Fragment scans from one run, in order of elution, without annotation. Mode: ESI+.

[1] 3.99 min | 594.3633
592.6952 (6), 353.2136 (7), 239.1290 (7), 232.1363 (6), 221.1363 (43), 199.1250 (9), 190.1214 (7), 177.1092 (64), 175.0946 (8), 168.1060 (8), 155.0993 (11), 146.0929 (6), 134.0835 (7), 133.0835 (100), 131.0651 (16), 124.0789 (18), 117.0877 (11), 107.0715 (10), 102.0666 (25), 89.0576 (67), 87.0422 (9), 80.0519 (8)

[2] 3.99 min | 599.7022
592.7087 (12), 309.1882 (16), 265.1625 (24), 254.1458 (18), 243.1535 (12), 235.8168 (11), 221.1350 (33), 215.1289 (20), 210.1152 (11), 199.1203 (19), 188.1003 (14), 177.1105 (85), 168.1049 (12), 166.0898 (19), 155.1006 (16), 146.0917 (11), 144.0743 (11), 133.0838 (97), 124.0787 (32), 89.0578 (100), 87.0425 (23), 80.0537 (25)

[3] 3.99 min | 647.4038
647.4055 (25), 644.0151 (6), 630.3528 (3), 629.3834 (10), 611.3684 (7), 435.2437 (4), 391.2708 (5), 391.2290 (5), 347.1989 (6), 304.1914 (5), 303.1777 (10), 260.1561 (4), 259.1528 (25), 241.1359 (4), 217.1267 (5), 216.1319 (12), 215.1257 (100), 197.1159 (11), 177.1124 (11), 133.0846 (11), 89.0572 (11)

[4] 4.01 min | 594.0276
591.3055 (9), 591.2091 (12), 481.2395 (12), 309.1016 (9), 265.1635 (15), 251.9823 (9), 243.1527 (12), 221.1348 (70), 199.1258 (21), 191.0902 (11), 188.1075 (8), 177.1129 (34), 175.0962 (23), 166.0865 (14), 155.1032 (38), 142.0862 (8), 133.0833 (100), 124.0798 (14), 117.0901 (19), 102.0676 (17), 90.0610 (11), 89.0575 (63)

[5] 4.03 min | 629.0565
397.2402 (20), 327.2031 (10), 270.9773 (12), 265.1597 (25), 243.1514 (21), 232.1273 (26), 221.1369 (29), 210.1151 (13), 208.1421 (11), 199.1241 (21), 180.0952 (11), 177.1093 (19), 166.0880 (14), 146.0924 (10), 133.0834 (73), 131.0672 (18), 124.0780 (22), 117.0818 (10), 102.0693 (17), 89.0583 (100), 87.0422 (21), 80.0533 (11)

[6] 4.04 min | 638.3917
478.7664 (9), 428.1883 (9), 379.2444 (11), 295.6931 (9), 265.1629 (17), 257.8109 (10), 254.1418 (23), 243.1541 (34), 221.1364 (24), 210.1185 (10), 199.1155 (10), 191.0904 (11), 177.1078 (43), 175.0433 (9), 155.0838 (11), 146.0937 (22), 133.0841 (70), 124.0809 (39), 90.0617 (14), 89.0574 (100), 87.0426 (39), 80.0503 (16)

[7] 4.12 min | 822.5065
822.5107 (89), 806.4805 (7), 789.4497 (8), 780.7737 (7), 714.3317 (8), 623.1134 (7), 545.1636 (7), 508.1646 (7), 506.5545 (7), 369.2471 (7), 347.2070 (13), 337.2571 (7), 303.1813 (27), 259.1508 (9), 241.1435 (15), 223.1198 (7), 217.1414 (8), 215.1258 (100), 133.0840 (16), 120.9526 (11), 89.0600 (20), 85.0619 (7)

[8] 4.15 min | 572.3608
572.3672 (75), 569.1923 (16), 555.3442 (21), 537.3291 (18), 265.1606 (20), 254.1389 (19), 243.1495 (27), 229.1411 (71), 221.1353 (38), 210.1116 (36), 190.1181 (15), 188.0989 (18), 178.1142 (20), 177.1101 (100), 168.1030 (24), 146.0941 (41), 144.0763 (25), 133.0837 (71), 124.0789 (30), 117.0885 (27), 102.0670 (24), 89.0573 (97)

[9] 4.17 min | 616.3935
616.3943 (68), 558.0237 (37), 540.0026 (63), 477.9946 (47), 475.9989 (51), 413.9769 (36), 393.9729 (39), 311.9472 (34), 290.9276 (48), 285.9496 (26), 274.9373 (24), 271.9330 (22), 269.9318 (49), 267.9377 (25), 248.9127 (27), 247.9286 (39), 246.9177 (57), 245.9350 (76), 243.9378 (65), 229.1412 (100), 210.1184 (22), 89.0572 (48)

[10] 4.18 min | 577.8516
569.6734 (12), 529.3113 (12), 415.2475 (12), 404.9928 (10), 383.1822 (11), 363.8234 (11), 307.2407 (13), 269.8069 (14), 265.1647 (11), 254.2016 (11), 243.1579 (20), 221.1408 (25), 212.1371 (14), 189.1641 (10), 177.1092 (57), 133.0835 (100), 124.0805 (25), 111.0699 (16), 102.0639 (10), 90.0573 (10), 89.0582 (70), 80.0503 (23)

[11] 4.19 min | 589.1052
587.3741 (15), 586.3815 (38), 566.9202 (14), 551.3306 (19), 481.2713 (18), 326.9018 (13), 309.1892 (19), 296.1916 (15), 254.1448 (13), 243.1490 (30), 207.0519 (14), 199.1285 (67), 195.1247 (19), 188.1050 (19), 177.1095 (100), 146.0979 (19), 144.0715 (29), 133.0844 (94), 124.0767 (14), 89.0582 (50), 87.0422 (24), 80.0541 (18)

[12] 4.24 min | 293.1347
293.1321 (100), 233.1111 (33), 233.0128 (6), 209.1964 (9), 165.0544 (4), 155.1456 (5), 153.0839 (5), 147.1179 (7), 132.0215 (7), 117.0895 (5), 101.0920 (5)

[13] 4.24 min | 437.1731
437.1746 (100), 435.2830 (16), 407.1392 (7), 361.1597 (7), 357.8453 (8), 343.1696 (8), 306.2227 (9), 299.1413 (15), 269.0667 (11), 265.1474 (8), 261.1263 (9), 239.2081 (8), 239.1554 (8), 226.0040 (8), 210.1152 (8), 207.1375 (9), 173.0951 (7), 171.0016 (7), 161.0950 (8), 139.0683 (8), 129.0878 (9), 119.0862 (12)

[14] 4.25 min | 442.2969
442.3011 (18), 440.3141 (5), 426.2759 (7), 425.2677 (16), 407.2666 (5), 396.1098 (4), 395.1769 (4), 359.1415 (4), 344.0215 (4), 277.2095 (4), 235.0598 (4), 173.1162 (4), 149.0247 (7), 145.0987 (4), 144.1102 (12), 143.1046 (100), 140.1422 (5), 125.0152 (4), 117.0864 (4), 99.0781 (4), 89.0554 (14), 85.0661 (4)

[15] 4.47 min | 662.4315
662.4373 (80), 660.8701 (13), 660.3564 (9), 645.3929 (18), 501.0086 (13), 484.1695 (9), 445.2169 (10), 424.7332 (10), 411.6631 (9), 386.0341 (8), 361.1110 (11), 247.2055 (9), 221.1308 (9), 216.9238 (10), 188.1311 (9), 146.1002 (10), 144.1080 (24), 143.1058 (100), 134.0885 (9), 109.0985 (10), 102.0646 (16), 89.0580 (12)

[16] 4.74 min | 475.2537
473.3114 (69), 473.2597 (100), 473.1588 (46), 472.3362 (62), 460.2462 (75), 432.2888 (85), 429.0795 (62), 413.1770 (46), 385.2143 (43), 359.2315 (51), 357.2621 (45), 339.1829 (46), 311.1908 (45), 270.9113 (43), 235.7925 (57), 215.0885 (51), 185.0258 (51), 181.0695 (52), 156.0965 (60), 155.0676 (48), 147.1171 (62), 132.0804 (43)

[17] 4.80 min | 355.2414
353.1292 (43), 287.0409 (47), 285.2281 (49), 279.2401 (51), 270.8799 (51), 256.2168 (43), 251.1237 (47), 177.0131 (47), 171.1355 (84), 170.0649 (47), 168.0572 (78), 167.1036 (47), 159.1167 (98), 157.0873 (100), 148.1229 (59), 143.0769 (45), 131.0828 (55), 130.0735 (63), 117.0685 (65), 93.0680 (67), 85.0997 (71), 79.0459 (45)

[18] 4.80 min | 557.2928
557.2886 (100), 555.3956 (7), 555.2756 (18), 554.3524 (23), 541.3912 (32), 517.4748 (7), 496.1508 (7), 445.0051 (8), 431.1678 (7), 415.2572 (9), 367.2781 (7), 355.2560 (8), 343.7311 (7), 310.2615 (11), 233.1758 (10), 225.1885 (11), 221.1342 (10), 189.1640 (8), 177.1116 (7), 175.1286 (11), 166.0837 (11), 107.0679 (8)

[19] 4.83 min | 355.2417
355.2437 (100), 353.1229 (9), 324.1232 (6), 322.2796 (4), 311.9894 (5), 296.1613 (4), 235.2045 (4), 225.1485 (4), 218.0770 (4), 217.1972 (4), 185.1315 (4), 185.0298 (4), 161.1207 (8), 159.1156 (4), 153.1015 (4), 149.1326 (6), 147.1172 (5), 147.0733 (4), 127.0688 (5), 83.0861 (4), 80.0551 (4), 77.0022 (4)

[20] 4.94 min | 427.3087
410.2779 (4), 409.2786 (13), 172.1405 (10), 171.1364 (100)

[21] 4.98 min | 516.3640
514.3569 (21), 498.3364 (5), 497.3306 (18), 172.1398 (11), 171.1365 (100), 133.0844 (5), 89.0584 (4)

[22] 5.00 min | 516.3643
514.3580 (23), 498.3337 (5), 497.3316 (18), 172.1397 (10), 171.1364 (100), 133.0843 (4), 89.0583 (6)

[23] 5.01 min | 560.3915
558.3850 (41), 542.3608 (5), 541.3585 (19), 172.1395 (10), 171.1366 (100), 133.0844 (4), 89.0581 (4)

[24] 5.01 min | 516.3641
514.3575 (21), 498.3380 (6), 497.3311 (17), 172.1398 (9), 171.1367 (100), 133.0841 (5), 89.0578 (5)

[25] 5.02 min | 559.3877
559.3869 (14), 542.3585 (7), 541.3578 (24), 177.1102 (3), 172.1397 (10), 171.1364 (100), 133.0843 (5), 89.0582 (5)

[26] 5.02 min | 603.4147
603.4143 (14), 586.3879 (4), 585.3852 (12), 172.1404 (10), 171.1364 (100), 133.0839 (6), 89.0577 (6)

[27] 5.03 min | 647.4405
647.4389 (19), 630.4116 (4), 629.4132 (10), 172.1405 (12), 171.1363 (100), 133.0836 (7), 89.0583 (7)

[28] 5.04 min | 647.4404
647.4405 (29), 630.4161 (5), 629.4108 (19), 177.1101 (4), 172.1400 (10), 171.1362 (100), 133.0846 (8), 89.0578 (7)

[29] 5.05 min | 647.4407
647.4404 (28), 630.4124 (6), 629.4103 (16), 177.1102 (4), 172.1391 (10), 171.1364 (100), 133.0849 (7), 89.0581 (8)

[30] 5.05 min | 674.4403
674.4341 (5), 357.2750 (5), 177.1100 (4), 172.1396 (10), 171.1362 (100), 133.0839 (9), 89.0579 (7)

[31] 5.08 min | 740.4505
740.4485 (100), 595.3296 (5), 413.2650 (2), 172.1371 (4), 171.1351 (5)

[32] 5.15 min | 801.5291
801.5212 (7), 431.2730 (4), 415.2731 (4), 414.2681 (27), 413.2650 (100), 412.2523 (23), 411.2499 (84), 409.3136 (4), 408.3084 (17), 393.2872 (3), 392.2859 (10), 391.2840 (39), 374.2769 (5), 373.2725 (22), 372.2627 (5), 356.2656 (5), 355.2620 (14), 337.2527 (5), 310.2587 (4), 309.2567 (15)

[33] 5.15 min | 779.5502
392.2857 (26), 391.2830 (100), 390.2719 (7), 389.2678 (22), 374.2762 (14), 373.2719 (58), 372.2608 (11), 371.2566 (22), 357.2693 (4), 356.2642 (17), 355.2624 (57), 353.2460 (5), 337.2509 (15), 326.2546 (5), 325.2529 (8), 310.2620 (10), 309.2571 (49), 215.1777 (6), 201.1611 (6), 171.1351 (5), 147.1155 (4), 145.0995 (12)

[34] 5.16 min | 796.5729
413.2672 (51), 412.2527 (16), 411.2498 (100), 409.3068 (7), 408.3100 (32), 407.2987 (18), 406.2947 (62), 392.2853 (17), 391.2836 (69), 390.2764 (6), 389.2680 (36), 373.2726 (44), 372.2610 (10), 371.2545 (42), 356.2656 (11), 355.2603 (31), 353.2467 (7), 337.2499 (12), 325.2525 (16), 310.2582 (6), 309.2564 (24), 199.1464 (6)

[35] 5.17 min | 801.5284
801.5287 (11), 799.5109 (5), 414.2684 (14), 413.2656 (64), 412.2528 (28), 411.2495 (100), 408.3102 (7), 407.2964 (4), 392.2865 (5), 391.2843 (16), 373.2727 (10), 355.2610 (5), 309.2551 (3)

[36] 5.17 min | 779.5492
392.2869 (20), 391.2827 (100), 390.2682 (16), 389.2672 (59), 374.2754 (14), 373.2731 (62), 372.2587 (18), 371.2561 (73), 356.2620 (14), 355.2629 (52), 354.2480 (4), 353.2471 (11), 337.2503 (11), 335.2375 (6), 326.2548 (14), 325.2520 (26), 310.2603 (11), 309.2566 (39), 213.1612 (5), 211.1469 (4), 201.1623 (4), 145.0999 (9)

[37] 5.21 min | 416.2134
221.1544 (6), 157.1022 (5), 135.0795 (14), 129.0524 (3), 120.0874 (16), 119.0831 (100), 117.0666 (3)

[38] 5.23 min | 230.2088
230.2100 (100), 213.1966 (4), 212.1952 (10), 212.1631 (3), 203.2166 (12), 202.2146 (61), 195.1355 (3), 184.2049 (4), 172.0757 (3), 85.0978 (2)

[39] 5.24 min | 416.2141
409.1625 (5), 391.1467 (4), 161.1295 (3), 135.0775 (25), 133.0566 (3), 120.0874 (17), 119.0840 (100), 107.0859 (8)

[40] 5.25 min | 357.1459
357.1453 (100), 355.2594 (25), 355.2073 (9), 343.1237 (8), 333.6897 (7), 331.8909 (7), 323.2461 (11), 315.1805 (7), 281.1867 (10), 259.2183 (7), 256.0793 (6), 237.1816 (6), 199.1362 (8), 175.1466 (7), 131.0888 (7), 122.1011 (9), 121.0610 (6), 109.0993 (8), 92.0550 (8), 91.0530 (15), 85.0979 (6), 81.0672 (7)

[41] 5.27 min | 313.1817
311.2143 (30), 261.1177 (26), 258.2234 (19), 228.9104 (18), 225.2321 (18), 203.0405 (28), 186.0265 (27), 185.0249 (50), 177.1318 (21), 177.0213 (54), 175.1431 (31), 171.0069 (25), 169.0317 (21), 159.0139 (35), 135.0750 (24), 121.0991 (16), 105.0718 (19), 91.0516 (100), 85.0985 (24), 85.0618 (26)

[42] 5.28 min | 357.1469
357.1446 (100), 355.2723 (6), 350.9482 (6), 341.2995 (6), 339.2344 (6), 332.1893 (7), 330.0917 (8), 319.2389 (6), 315.1964 (7), 305.3713 (8), 281.1769 (5), 258.1949 (5), 233.1864 (10), 228.9467 (7), 202.0629 (7), 201.1175 (8), 186.0247 (8), 169.0070 (7), 122.1045 (6), 91.0504 (7), 86.0589 (5), 83.0872 (7)

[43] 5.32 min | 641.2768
641.2781 (100), 639.3034 (45), 638.4111 (6), 582.2676 (15), 581.2596 (40), 580.2849 (6), 579.2796 (16), 521.2382 (18), 519.2559 (14), 401.1881 (6), 339.1876 (5), 309.1895 (6), 260.1668 (6), 259.1653 (19), 257.1845 (5), 199.1463 (20), 197.1306 (6), 167.1052 (6), 155.0894 (5), 145.1068 (7), 133.0857 (14), 129.0681 (12)

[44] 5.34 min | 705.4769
703.3130 (4), 495.2604 (4), 481.3363 (4), 405.1597 (7), 387.1491 (4), 375.2907 (5), 371.1593 (5), 359.2819 (4), 358.2795 (28), 357.2778 (100), 357.2375 (5), 357.1541 (4), 275.1951 (6), 229.1969 (4), 215.1799 (5), 215.1559 (4), 201.1612 (4), 185.1521 (14), 147.1169 (5), 133.0811 (4), 129.0742 (4), 121.0977 (4)

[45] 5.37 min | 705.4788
699.3145 (5), 507.2402 (5), 490.9778 (4), 385.6993 (4), 375.2857 (7), 369.1450 (6), 358.2779 (17), 357.2778 (100), 357.1525 (4), 339.2513 (4), 275.1186 (4), 269.2025 (5), 217.1923 (6), 201.1588 (6), 198.0462 (5), 197.1395 (5), 185.1511 (6), 177.1612 (4), 163.1461 (7), 159.1159 (5), 135.1136 (7), 133.0771 (5)

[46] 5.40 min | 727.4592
725.3400 (3), 434.2934 (6), 433.2922 (27), 417.2852 (4), 416.2827 (24), 415.2809 (100), 358.2851 (7), 357.2777 (9)

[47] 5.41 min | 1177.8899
787.6009 (5), 786.5972 (17), 785.5917 (33), 376.2921 (3), 375.2871 (15), 359.2908 (3), 358.2803 (23), 357.2768 (100), 339.2680 (4)

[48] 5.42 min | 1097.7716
787.5965 (6), 786.5955 (17), 785.5946 (27), 622.0291 (6), 375.2880 (6), 359.2831 (4), 358.2790 (26), 357.2773 (100), 339.2654 (7), 321.2573 (3), 229.1944 (3)

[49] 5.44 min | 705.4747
375.2875 (7), 374.2731 (4), 373.2718 (23), 358.2812 (25), 357.2781 (100), 356.2641 (6), 355.2610 (16), 339.2644 (6), 338.2510 (3), 337.2498 (4), 261.1830 (3), 247.1673 (6), 243.2083 (4), 215.1793 (5), 195.1368 (4), 167.1074 (3), 163.1463 (3), 161.1308 (6), 147.1143 (3), 135.1150 (4)

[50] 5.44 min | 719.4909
410.3242 (3), 375.2880 (6), 373.2693 (13), 359.2871 (3), 358.2785 (22), 357.2779 (100), 356.2644 (5), 355.2617 (16), 339.2630 (4), 337.2519 (6), 221.1545 (3), 215.1789 (4), 201.1614 (4), 161.1330 (3), 147.1148 (3), 135.1162 (3)

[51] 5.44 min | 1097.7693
787.6125 (6), 786.6018 (14), 785.5948 (28), 622.0284 (20), 376.2889 (6), 375.2865 (10), 359.2840 (5), 358.2792 (19), 357.2769 (100), 339.2646 (7), 215.1750 (4), 189.1622 (4)

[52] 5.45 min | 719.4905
410.3332 (6), 375.2850 (9), 374.2733 (5), 373.2712 (18), 359.2816 (3), 358.2819 (27), 357.2776 (100), 356.2589 (4), 355.2616 (19), 339.2635 (4), 337.2492 (13), 263.2006 (3), 247.1681 (5), 229.1953 (3), 175.1446 (4), 173.1293 (3), 161.1308 (4), 135.1159 (3)

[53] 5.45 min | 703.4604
375.2906 (5), 374.2765 (6), 373.2725 (19), 358.2820 (21), 357.2770 (100), 356.2666 (7), 355.2620 (28), 339.2658 (8), 337.2526 (9), 275.1980 (3), 261.1845 (3), 247.1655 (5), 243.2101 (5), 225.1611 (4), 221.1536 (5), 215.1784 (6), 213.1606 (4), 195.1368 (4), 147.1141 (6), 121.0987 (3)

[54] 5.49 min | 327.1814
327.1785 (100), 283.2293 (5), 267.1991 (11), 265.1382 (7), 231.0703 (7), 226.2169 (8), 208.1175 (7), 207.1743 (16), 200.9755 (9), 187.1109 (7), 186.0278 (6), 151.1093 (8), 149.1322 (17), 133.0980 (6), 123.1143 (8), 98.9822 (7), 95.0815 (8), 91.0561 (6), 77.0043 (7)

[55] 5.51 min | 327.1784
327.1773 (100), 325.1543 (14), 311.2195 (5), 309.1850 (6), 293.2230 (6), 289.1745 (5), 267.1800 (6), 265.1736 (9), 265.1376 (6), 247.0909 (6), 243.1703 (6), 207.1695 (8), 199.0403 (8), 184.1974 (5), 171.0066 (12), 149.1280 (10), 147.1146 (5), 107.0732 (10), 105.0677 (6), 97.0989 (5), 91.0529 (10), 85.1072 (9)

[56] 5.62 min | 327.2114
327.2136 (100), 325.2108 (2), 294.2750 (2), 289.1503 (2), 275.1458 (2), 207.1696 (2), 202.1773 (2), 191.0542 (2), 174.0585 (2), 171.0110 (2), 154.1250 (2), 152.9977 (2), 146.9125 (2), 143.1048 (2), 135.1142 (2), 129.0643 (2), 105.0699 (3), 104.0558 (2), 95.0860 (3), 91.0534 (5), 85.1025 (2), 81.0669 (2)

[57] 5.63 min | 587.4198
587.4195 (17), 570.3932 (6), 569.3890 (20), 200.1711 (11), 199.1678 (100), 133.0847 (6), 89.0579 (5)

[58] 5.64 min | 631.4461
631.4470 (16), 614.4178 (4), 613.4148 (11), 200.1710 (12), 199.1679 (100), 133.0842 (4), 89.0581 (5)

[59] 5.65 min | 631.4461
631.4457 (27), 614.4214 (6), 613.4161 (18), 200.1711 (12), 199.1678 (100), 133.0845 (5), 89.0584 (6)

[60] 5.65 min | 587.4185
587.4208 (10), 570.3937 (4), 569.3896 (13), 200.1710 (12), 199.1678 (100), 133.0845 (4), 89.0581 (4)

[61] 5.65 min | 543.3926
543.3947 (7), 526.3706 (4), 525.3626 (15), 200.1716 (13), 199.1679 (100), 133.0847 (4), 89.0582 (4)

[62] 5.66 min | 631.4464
631.4451 (13), 613.4163 (10), 200.1717 (12), 199.1679 (100), 133.0842 (6), 89.0586 (6)

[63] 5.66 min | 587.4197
587.4205 (12), 570.3901 (4), 569.3884 (14), 200.1710 (13), 199.1680 (100), 133.0846 (4), 89.0578 (5)

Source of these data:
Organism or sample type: Homo sapiens
Mass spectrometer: maXis
Preparation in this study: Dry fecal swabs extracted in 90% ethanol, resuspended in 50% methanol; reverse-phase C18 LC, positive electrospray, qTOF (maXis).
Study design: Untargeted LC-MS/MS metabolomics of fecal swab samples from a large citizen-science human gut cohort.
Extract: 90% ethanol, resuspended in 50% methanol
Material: feces
Clinical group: unhealthy (not otherwise specified)
Project: AmericanGut3K dataset
Keywords: Fecal
